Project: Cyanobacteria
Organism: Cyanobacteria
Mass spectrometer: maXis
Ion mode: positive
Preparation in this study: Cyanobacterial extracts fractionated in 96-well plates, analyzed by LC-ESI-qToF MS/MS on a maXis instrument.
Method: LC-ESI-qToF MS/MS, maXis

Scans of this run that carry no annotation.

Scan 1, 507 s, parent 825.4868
# m/z,Relative intensity
823.534,100
741.374,95
765.403,88
491.262,84
543.295,77
174.114,74
225.119,74
441.284,74
782.437,74
313.269,73
543.202,73
158.961,66
564.311,66
343.168,64
653.277,64
680.714,64
809.723,64
395.251,63
497.258,63
743.695,63
383.227,62
823.082,62
550.272,60
749.406,60
680.247,59
736.299,59
181.052,58
733.785,58

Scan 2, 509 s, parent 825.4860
# m/z,Relative intensity
825.475,100
781.442,8
697.395,8
779.422,8
657.370,6
823.530,6
315.101,5
738.423,5
495.222,5
823.446,5
492.263,5
423.201,4
683.373,4
755.428,4
780.437,4
115.043,4
447.211,4
765.389,4
184.075,4
554.261,4
643.455,4
323.199,4
822.576,4
203.066,3
766.417,3
669.513,3
676.965,3
217.134,3

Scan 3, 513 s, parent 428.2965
# m/z,Relative intensity
428.291,100
226.949,23
425.277,6
412.368,5
387.250,5
299.191,4
183.083,4
247.087,4
251.127,4
370.207,4
386.175,3
311.113,3
209.207,3
257.190,3
348.284,3
376.227,3
411.924,3
300.953,3
304.902,3
307.225,3
359.145,3
220.081,3
246.877,3
382.857,3
390.264,3
419.231,3
272.106,3
347.158,3

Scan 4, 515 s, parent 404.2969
# m/z,Relative intensity
404.292,100
307.227,15
308.226,6
105.068,4
349.223,2
402.345,2
335.203,2
370.658,2
110.840,2
177.127,2
284.205,2
327.140,2
109.100,2
309.245,2
176.108,2
292.907,2
296.680,2
137.030,2
246.184,2
263.136,2
270.117,2
362.268,2
359.178,2
402.295,2
106.073,2
231.122,2
296.173,2
319.201,2

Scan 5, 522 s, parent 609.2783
# m/z,Relative intensity
559.230,100
531.239,59
521.221,51
591.253,48
607.261,45
551.261,45
532.252,44
475.221,42
516.244,41
550.260,39
463.202,39
504.242,39
485.231,37
476.208,36
499.212,36
503.248,35
606.382,34
487.205,33
505.244,33
431.224,32
486.204,32
513.234,32
560.236,32
229.081,30
325.210,30
592.276,30
488.241,29
549.232,28

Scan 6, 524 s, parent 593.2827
# m/z,Relative intensity
593.276,100
533.253,13
307.224,11
534.258,7
591.255,6
461.232,4
460.227,3
565.281,3
308.225,2
447.221,2
505.223,2
564.239,2
503.242,1
576.275,1
226.955,1
535.254,1
515.259,1
448.221,1
591.389,1
463.247,1
492.255,1
445.210,1
459.208,1
263.127,1
313.135,1
494.591,1
532.246,1
334.169,1

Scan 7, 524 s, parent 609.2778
# m/z,Relative intensity
609.270,100
531.232,24
485.229,21
307.224,20
477.269,17
476.215,16
489.234,16
592.262,15
591.264,14
551.259,14
559.229,14
475.206,13
517.221,12
577.240,12
549.240,12
552.282,12
476.254,11
550.271,11
493.211,10
327.177,10
486.093,10
550.256,9
470.226,9
288.118,9
449.222,9
488.198,9
606.363,9
560.286,9

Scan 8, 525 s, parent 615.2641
# m/z,Relative intensity
539.242,100
540.244,41
615.256,37
583.233,12
510.196,6
236.139,6
524.230,6
226.951,5
585.253,5
435.273,5
543.240,5
471.265,5
480.241,5
342.882,5
364.686,5
541.232,5
156.034,5
536.439,4
288.926,4
538.229,4
541.277,4
593.269,4
146.944,4
217.150,4
509.177,4
577.386,4
463.269,4
520.263,4

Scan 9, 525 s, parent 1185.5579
# m/z,Relative intensity
593.277,100
594.280,39
595.283,12

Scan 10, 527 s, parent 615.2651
# m/z,Relative intensity
539.242,100
615.257,56
540.243,40
541.250,14
583.226,9
510.198,7
307.222,6
319.340,5
511.189,5
537.219,5
109.106,5
511.217,5
91.051,4
524.210,4
605.888,4
443.227,4
518.268,4
448.229,4
516.618,4
302.177,4
525.216,4
570.319,4
156.034,3
262.249,3
411.957,3
334.075,3
511.199,3
280.093,3

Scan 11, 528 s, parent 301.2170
# m/z,Relative intensity
301.214,100
299.313,21
298.310,4
229.234,2
215.180,2
257.186,2
228.227,1
207.171,1
177.102,1
279.198,1
253.215,1
189.161,1
262.911,1
279.700,1
263.196,1
235.082,1
185.152,1
197.045,1
142.137,1
168.098,1
259.257,1
137.053,1
184.103,1
188.091,1
187.189,1
228.257,1
142.926,1
190.160,1

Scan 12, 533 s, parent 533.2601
# m/z,Relative intensity
533.253,100
515.241,44
516.248,28
500.218,14
313.206,11
473.239,10
530.363,9
279.229,9
518.219,9
449.231,8
448.190,8
505.261,8
506.265,7
414.344,7
501.231,7
505.230,7
488.265,7
531.256,7
530.523,6
478.245,6
303.234,6
305.738,6
461.233,6
223.058,6
404.331,6
119.086,5
235.131,5
252.925,5

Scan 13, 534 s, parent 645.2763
# m/z,Relative intensity
645.268,100
537.226,29
538.229,13
643.206,10
581.215,9
539.228,8
555.231,7
301.211,7
607.424,6
572.237,6
601.271,6
262.255,6
511.237,5
533.258,5
310.163,4
524.222,4
512.241,4
473.223,4
582.223,4
519.377,3
522.207,3
554.230,3
642.576,3
627.269,3
611.560,3
483.252,3
125.062,3
147.120,3

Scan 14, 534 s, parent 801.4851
# m/z,Relative intensity
801.476,100
673.354,35
713.388,31
714.386,18
674.354,13
301.089,12
783.464,11
491.262,11
755.431,9
399.122,8
715.392,8
591.309,7
671.368,7
519.297,7
493.334,7
631.346,7
427.155,7
435.159,6
492.263,6
423.165,6
353.124,6
468.187,6
315.101,5
548.300,5
341.240,5
632.339,5
635.340,5
313.270,5

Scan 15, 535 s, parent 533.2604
# m/z,Relative intensity
533.255,100
515.244,60
516.249,31
500.223,14
279.226,9
518.236,9
506.253,8
477.267,6
486.198,6
133.065,6
487.205,6
530.536,6
459.255,6
501.225,6
531.268,6
393.189,6
447.207,6
332.215,6
457.210,6
531.524,5
485.197,5
119.086,5
175.106,5
313.207,5
472.173,5
489.259,5
483.259,4
280.130,4

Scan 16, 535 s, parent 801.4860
# m/z,Relative intensity
801.477,100
713.386,37
673.355,35
315.105,21
714.394,18
674.356,17
491.260,16
492.261,12
185.040,12
469.274,11
519.295,11
530.529,10
799.477,10
301.091,9
633.359,9
675.380,9
468.216,8
535.248,8
441.168,8
520.287,8
758.457,8
374.118,8
632.348,7
785.487,7
187.039,7
425.220,7
607.359,7
151.072,7

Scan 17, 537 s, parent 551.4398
# m/z,Relative intensity
331.214,100
549.280,91
463.211,86
313.210,78
435.258,60
295.198,59
478.244,56
270.284,51
414.311,49
549.370,47
522.249,46
413.352,43
426.826,43
404.326,42
507.284,40
223.093,40
257.245,39
294.729,39
508.284,38
303.240,37
336.221,37
210.106,36
532.408,36
477.213,35
521.251,35
548.542,35
312.249,35
447.216,35

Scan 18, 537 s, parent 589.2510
# m/z,Relative intensity
589.246,100
533.259,29
485.236,29
513.226,28
486.238,19
313.202,16
530.220,12
587.747,11
551.429,11
307.222,11
331.210,11
565.278,11
545.252,10
587.236,10
457.234,10
484.227,9
501.224,9
165.087,9
487.238,9
507.255,8
441.360,8
245.123,7
489.258,7
359.259,7
460.226,7
469.687,7
505.245,7
518.370,7

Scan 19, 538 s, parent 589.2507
# m/z,Relative intensity
589.246,100
307.224,14
485.228,9
533.258,8
486.241,5
458.247,4
313.207,4
529.222,4
545.263,4
489.232,4
546.268,3
457.235,3
517.250,3
513.226,3
551.434,3
331.209,3
483.213,3
499.200,2
514.230,2
336.210,2
587.383,2
172.109,2
587.241,2
341.762,2
375.375,2
456.232,2
569.433,2
490.231,2

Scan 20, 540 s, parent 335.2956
# m/z,Relative intensity
333.285,100
303.237,64
294.233,56
313.212,47
235.126,43
165.157,38
331.216,38
195.117,37
222.078,35
105.065,34
316.249,34
332.226,32
294.864,31
257.241,30
333.172,30
231.178,30
315.755,30
285.224,29
295.197,29
312.239,28
133.114,27
163.145,27
226.945,27
294.727,26
207.137,26
239.190,26
285.721,26
315.250,26

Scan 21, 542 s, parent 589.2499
# m/z,Relative intensity
533.254,100
534.259,25
589.246,23
461.230,21
460.230,16
505.224,12
587.224,11
487.250,10
513.225,10
492.256,8
459.215,7
565.278,7
484.219,7
476.252,6
485.233,6
514.254,6
447.217,6
564.234,6
575.270,6
331.210,5
491.237,5
307.224,5
504.234,5
500.215,5
308.240,5
481.221,5
445.196,5
514.977,5

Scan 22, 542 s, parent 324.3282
# m/z,Relative intensity
324.325,100
322.191,8
143.138,8
279.138,7
127.111,7
119.085,6
184.167,6
226.223,6
139.106,6
176.087,6
309.140,6
247.237,5
254.251,5

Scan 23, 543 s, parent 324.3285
# m/z,Relative intensity
324.324,100
322.166,10
143.104,10
265.144,10
129.089,9
199.168,9
246.168,9
198.183,9
254.252,9
212.202,9
156.138,9
282.312,9
153.126,8
199.210,8
114.090,8
142.061,7
219.203,7
266.250,7
247.238,6
265.256,5

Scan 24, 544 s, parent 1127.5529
# m/z,Relative intensity
535.268,100
593.270,44
536.273,30
537.275,20
594.275,12
534.255,8
589.244,8
579.224,6
593.205,6
595.308,5
533.246,5
1082.414,5
448.209,4
596.186,4
445.226,4
785.172,4
275.035,4
319.214,4
175.066,4
635.171,4
643.313,4
266.286,4
476.212,4
534.502,4
605.214,4
467.246,4
601.186,4
601.221,4

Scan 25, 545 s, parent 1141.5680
# m/z,Relative intensity
535.269,100
607.291,80
536.271,39
608.292,33
609.293,7
537.274,7
533.252,7
534.258,4
610.309,2

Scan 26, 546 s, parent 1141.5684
# m/z,Relative intensity
535.269,100
607.290,69
536.271,35
608.293,28
533.252,7
609.298,7
534.260,5
537.273,4
579.235,3
607.374,3

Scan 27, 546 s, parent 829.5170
# m/z,Relative intensity
829.506,100
519.284,24
591.321,19
549.273,18
469.212,14
702.420,14
743.443,14
633.356,13
605.339,13
827.496,13
520.297,12
734.427,12
315.108,11
333.199,11
321.206,11
699.369,11
703.433,11
551.258,10
573.212,10
692.413,10
587.302,9
619.357,9
509.247,9
811.500,9
315.211,9
742.472,9
720.441,9
336.049,8

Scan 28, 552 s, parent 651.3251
# m/z,Relative intensity
651.318,100
589.277,23
561.282,15
226.953,8
649.437,7
590.278,7
601.276,7
575.386,6
591.292,6
634.382,6
562.295,6
330.899,5
615.431,5
106.971,5
145.102,5
368.309,5
547.279,4
379.907,4
124.004,4
158.097,4
163.144,4
179.111,4
235.134,4
555.003,4
220.086,4
297.184,4
445.870,4
479.328,4

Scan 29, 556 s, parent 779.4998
# m/z,Relative intensity
779.490,100
761.483,9
469.277,9
693.418,7
385.179,6
373.110,6
645.375,6
541.300,6
226.949,5
762.481,5
528.287,5
612.379,5
583.353,4
652.403,4
542.299,4
611.380,4
475.314,3
543.310,3
457.208,3
560.279,3
644.379,3
301.088,3
349.237,3
777.113,3
777.471,3
641.145,3
315.095,3
360.112,3

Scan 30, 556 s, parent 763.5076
# m/z,Relative intensity
469.272,100
470.279,71
535.282,57
621.335,44
357.886,40
647.154,40
761.507,37
504.246,34
159.114,32
424.907,32
432.171,32
492.878,32
536.297,32
476.169,31
487.344,29
628.847,29
185.040,29
226.959,29
317.206,29
601.471,29
689.294,29
259.204,28
335.259,28
482.081,28
760.864,28
186.087,27
313.265,27
726.439,27

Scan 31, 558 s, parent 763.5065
# m/z,Relative intensity
469.278,100
226.953,73
761.484,66
575.295,57
535.281,52
232.908,49
471.274,49
510.325,49
354.292,48
306.283,45
180.106,45
647.173,45
288.926,42
492.890,42
536.298,42
353.236,41
359.183,41
128.057,40
327.233,40
509.462,39
760.607,38
107.084,37
277.162,37
312.304,37
471.209,36
146.055,35
228.127,35
627.834,35

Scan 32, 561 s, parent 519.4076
# m/z,Relative intensity
285.237,100
301.168,63
519.403,62
353.241,50
105.067,48
318.753,47
433.248,43
235.120,42
380.669,42
128.051,41
142.940,41
321.178,41
270.320,40
276.199,40
221.139,39
481.309,39
486.401,39
449.011,38
513.465,38
237.091,37
293.214,36
331.145,36
226.058,35
376.235,35
308.888,34
219.172,33
476.170,33
502.234,33

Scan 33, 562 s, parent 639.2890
# m/z,Relative intensity
639.281,100
552.272,6
465.227,6
535.272,5
451.214,5
503.240,4
507.282,4
579.251,4
466.234,3
621.266,3
536.272,3
551.271,3
553.273,3
561.253,2
580.256,2
285.241,2
422.251,2
508.274,2
538.260,2
637.296,2
493.265,2
563.267,2
504.253,2
537.254,2
407.218,2
562.251,2
596.276,2
307.229,2

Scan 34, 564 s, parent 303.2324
# m/z,Relative intensity
303.229,100
253.212,10
208.178,8
250.172,7
282.761,7
207.177,7
301.119,7
161.132,6
286.687,6
149.131,6
143.145,5
189.127,5
299.157,5
301.214,5
207.108,5
133.107,5
135.052,5
163.106,5
217.202,5
240.237,5
244.133,5
259.212,5
301.147,5
301.181,4

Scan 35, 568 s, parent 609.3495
# m/z,Relative intensity
609.344,100
607.292,67
533.260,33
536.271,14
522.298,11
581.318,10
507.319,10
421.236,9
461.241,8
607.356,8
535.273,6
582.330,6
607.434,6
158.968,6
493.254,5
404.922,5
241.198,5
495.849,5
534.260,5
436.255,5
447.234,5
564.294,5
269.872,5
421.346,4
519.238,4
584.337,4
407.216,4
418.316,4

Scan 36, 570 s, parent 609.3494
# m/z,Relative intensity
609.342,100
607.291,82
534.255,18
421.239,13
522.298,12
533.257,12
581.315,9
553.271,7
226.951,6
200.953,6
507.283,6
520.250,6
420.223,5
507.325,5
535.275,5
494.259,5
448.826,5
461.228,5
202.103,5
516.229,5
223.132,5
563.292,4
582.309,4
602.766,4
489.206,4
493.262,4
421.906,4
173.134,4

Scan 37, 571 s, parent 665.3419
# m/z,Relative intensity
589.277,100
561.284,47
591.292,37
562.295,32
601.270,21
592.292,21
663.458,18
563.293,17
590.286,14
330.214,13
135.047,12
575.297,12
410.301,12
560.855,12
512.310,12
198.122,11
468.875,11
581.297,11
495.276,10
529.210,10
441.200,10
530.777,10
560.172,10
385.190,10
473.229,10
650.345,10
662.753,10
396.788,9

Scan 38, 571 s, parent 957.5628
# m/z,Relative intensity
957.554,100
655.322,20
656.328,10
955.427,7
127.037,6
953.588,6
295.184,6
699.425,6
955.605,6
213.062,6
447.902,6
481.496,6
183.072,6
248.127,6
453.001,6
653.613,5
361.261,5
370.236,5
817.968,5
827.817,5
913.247,5
533.256,5
323.146,5
460.257,5
467.282,5
518.237,5
535.274,5
586.207,5

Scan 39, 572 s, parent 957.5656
# m/z,Relative intensity
957.553,100
655.335,8
226.948,7
698.407,6
656.330,6
955.612,6
706.353,5
242.928,5
697.409,5
705.353,4
600.193,4
491.307,4
954.624,4
335.167,4
115.987,4
674.741,4
661.361,4
202.151,4
279.190,4
953.593,4
399.262,3
313.273,3
795.502,3
105.067,3
614.472,3
329.731,3
396.880,3
706.960,3

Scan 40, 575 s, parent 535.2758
# m/z,Relative intensity
535.269,100
508.271,16
507.278,16
435.254,11
506.229,10
447.219,9
158.964,9
436.258,7
448.209,7
421.242,6
533.256,6
509.285,5
179.087,5
433.204,5
293.139,5
393.769,5
264.934,5
434.243,5
463.243,4
207.102,4
408.172,4
461.285,4
461.253,4
520.245,4
405.206,4
533.342,4
301.150,4
478.240,4

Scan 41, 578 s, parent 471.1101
# m/z,Relative intensity
172.114,100
116.052,85
468.549,38
253.977,25
174.109,24
270.323,22
383.056,22
432.299,22
468.423,22
93.939,22
268.963,22
286.034,22
105.067,21
362.912,21
468.374,21
135.116,20
280.046,20
287.172,20
288.036,20
255.180,19
269.028,19
438.270,19
270.022,19
351.824,18
328.153,17
328.254,17
433.359,17
366.271,16

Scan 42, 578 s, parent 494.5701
# m/z,Relative intensity
158.959,100
381.301,71
199.146,64
287.125,64
241.970,58
226.949,56
302.097,56
255.098,55
288.920,55
289.088,52
207.102,51
242.292,49
385.233,48
492.534,46
254.192,45
371.144,45
346.817,44
383.305,44
450.395,44
289.914,43
397.034,42
145.097,40

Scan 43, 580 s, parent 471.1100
# m/z,Relative intensity
471.103,100
172.114,25
173.118,13
116.051,9
286.035,8
204.085,8
468.418,6
460.736,5
441.356,5
138.876,5
149.068,5
165.018,5
252.239,5
467.799,5
163.068,5
268.032,5
288.022,5
469.454,5
285.751,5
467.532,5
407.895,4
385.765,4
174.128,4
364.377,4
419.244,4
469.427,4
136.869,4
295.164,4

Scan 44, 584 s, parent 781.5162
# m/z,Relative intensity
781.505,100
602.536,22
693.419,17
603.537,12
469.273,11
373.108,8
763.497,8
778.569,8
695.424,6
764.503,6
465.217,6
301.088,5
226.953,5
555.318,5
611.380,5
129.050,4
694.420,4
779.505,4
597.358,4
373.156,4
470.290,4
497.318,4
585.520,3
371.164,3
566.515,3
528.290,3
705.493,3
651.403,3

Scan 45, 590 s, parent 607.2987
# m/z,Relative intensity
547.267,100
548.272,79
460.215,32
473.229,29
578.247,28
579.281,26
462.242,17
520.266,16
461.239,16
263.123,15
605.244,15
533.260,15
520.396,14
505.223,13
536.252,13
431.186,12
459.212,12
565.282,12
605.083,12
506.895,12
536.123,12
545.250,11
158.958,11
184.886,11
362.934,11
604.382,11
492.250,11
576.271,11

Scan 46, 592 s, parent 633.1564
# m/z,Relative intensity
559.269,100
630.282,60
226.949,59
619.283,56
362.927,53
158.963,40
504.220,36
587.264,35
633.151,29
631.449,29
504.252,28
227.959,27
430.908,25
503.241,24
515.247,23
598.430,23
184.895,23
485.232,23
498.893,23
560.266,22
549.289,21
618.582,18
87.862,17
262.250,17
566.271,17
535.245,17
559.363,17
181.123,17

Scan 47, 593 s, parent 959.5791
# m/z,Relative intensity
959.573,100
681.348,11
915.455,9
347.095,8
916.450,8
226.950,6
957.580,4
335.251,4
659.388,4
451.246,4
834.373,4
847.463,4
172.117,4
917.931,4
321.211,4
924.891,4
551.250,4
692.818,4
748.069,4
480.507,4
687.542,4
294.143,3
401.294,3
561.244,3
798.518,3
818.335,3
219.104,3
601.283,3

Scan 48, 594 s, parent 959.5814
# m/z,Relative intensity
959.571,100
681.349,13
915.465,8
682.351,8
226.954,7
917.474,6
335.253,6
519.294,6
875.461,6
683.362,5
437.143,5
283.170,5
700.461,5
752.140,5
847.447,5
916.456,4
824.530,4
647.775,4
955.583,4
149.126,4
481.519,4
242.932,4
246.875,4
797.506,4
307.163,4
583.255,4
677.297,4
683.092,4

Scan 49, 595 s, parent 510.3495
# m/z,Relative intensity
508.581,100
508.545,88
510.345,88
226.952,12
258.985,10
500.349,9
492.504,9
467.356,8
125.057,8
257.182,8
278.935,7
451.229,7
397.300,7
464.529,7
499.352,7
507.368,7
263.124,7
454.278,7
329.244,7
426.991,7
378.315,6
409.263,6
492.551,6
204.106,6
475.346,6
322.263,6
508.362,4

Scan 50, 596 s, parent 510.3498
# m/z,Relative intensity
508.546,100
508.579,86
257.244,25
507.865,12
312.326,11
508.821,9
229.213,9
355.256,8
232.128,8
373.207,8
405.663,7
493.541,7
499.859,7
508.354,7
275.251,6
323.665,6
374.870,6
441.293,6
123.113,6
329.239,6
484.007,6
220.937,6
256.275,5
413.194,5
493.259,5
499.356,5
508.719,5
508.424,5

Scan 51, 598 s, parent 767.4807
# m/z,Relative intensity
767.473,100
489.244,37
226.949,19
519.296,18
765.519,17
566.882,12
490.247,10
763.690,9
521.315,8
127.037,8
273.188,7
345.207,7
241.114,7
243.083,7
428.917,7
147.077,6
277.189,6
402.303,6
764.495,6
243.105,6
329.221,6
635.900,6
727.433,6
288.922,6
585.216,6
763.513,6
430.927,6
441.289,6
